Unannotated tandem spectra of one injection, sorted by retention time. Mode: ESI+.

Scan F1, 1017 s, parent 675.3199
Product m/z  Int.
97.102  6.93
165.031  8.70
246.098  4.82
323.139  6.87
338.342  8.94
353.188  7.45
535.508  32.76
536.512  10.53
675.319  100.00

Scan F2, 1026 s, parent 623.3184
Product m/z  Int.
147.117  8.59
159.080  7.46
215.143  13.09
223.051  83.45
224.055  10.72
241.062  12.72
271.205  16.54
279.114  44.58
280.118  7.01
297.125  12.02
335.177  17.25
397.061  8.28
453.122  19.03
509.185  23.10
565.247  40.19
566.251  11.85
621.310  100.00
623.316  7.78

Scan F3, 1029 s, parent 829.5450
Product m/z  Int.
86.097  3.01
91.054  6.73
93.070  3.47
105.070  4.91
107.086  3.34
117.070  2.93
119.085  3.63
129.069  2.85
131.085  3.85
133.101  4.14
145.102  3.72
146.982  4.36
157.049  3.94
184.073  100.00
185.076  5.81
439.285  7.59
440.287  3.92
829.544  23.27

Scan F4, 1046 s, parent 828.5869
Product m/z  Int.
86.096  7.04
146.981  10.60
184.073  100.00
185.076  6.54
645.520  3.21
826.624  3.12
828.590  14.89

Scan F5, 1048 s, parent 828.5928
Product m/z  Int.
86.097  5.23
104.107  4.03
146.982  13.60
184.073  100.00
185.075  7.68
826.607  3.09
828.589  15.67

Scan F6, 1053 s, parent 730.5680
Product m/z  Int.
115.087  6.77
184.073  100.00
185.076  5.67
236.148  7.73
446.347  10.11
730.567  25.02

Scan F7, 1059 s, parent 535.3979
Product m/z  Int.
444.374  5.28
535.397  100.00

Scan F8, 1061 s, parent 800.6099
Product m/z  Int.
86.097  2.79
104.107  11.16
125.000  2.86
132.102  3.51
146.981  4.03
184.073  100.00
185.076  5.24
798.599  4.48
800.605  14.92

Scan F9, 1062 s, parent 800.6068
Product m/z  Int.
86.097  4.23
104.107  14.04
125.000  3.38
132.102  4.30
146.982  4.40
184.073  100.00
185.076  5.25
798.598  3.81
800.604  14.72

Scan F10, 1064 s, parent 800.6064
Product m/z  Int.
86.097  2.85
104.107  18.04
125.000  2.19
132.102  4.98
146.981  3.84
184.073  100.00
185.076  5.73
798.599  4.97
800.604  21.72

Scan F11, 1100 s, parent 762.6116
Product m/z  Int.
86.097  2.66
104.107  10.63
125.000  3.24
132.101  3.23
184.073  100.00
185.076  4.91
760.621  2.82
762.618  11.77

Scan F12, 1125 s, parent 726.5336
Product m/z  Int.
91.055  4.24
111.044  4.39
119.085  100.00
120.089  7.63
129.055  4.93
135.080  4.07
681.471  11.79
682.476  4.19
726.531  33.33

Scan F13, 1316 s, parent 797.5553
Product m/z  Int.
85.102  4.87
184.074  100.00
185.076  6.63
204.087  4.26
537.524  40.33
538.528  15.33
794.607  8.44
795.609  4.78

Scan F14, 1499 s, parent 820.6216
Product m/z  Int.
86.097  6.06
125.000  2.66
146.982  8.75
184.074  100.00
185.077  6.51
818.607  11.28
820.623  10.02

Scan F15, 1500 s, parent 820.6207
Product m/z  Int.
86.097  5.09
125.000  3.07
146.982  10.67
184.074  100.00
185.077  5.26
816.582  2.02
818.605  10.74
820.622  9.27

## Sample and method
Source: Axinella (sponge)
Run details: material: frozen sponge tissue; extract: dichloromethane-methanol (1:1); method: C18 reversed phase, positive ESI, Bruker ImpactII Qq-TOF; setting: Solomon Islands
Project: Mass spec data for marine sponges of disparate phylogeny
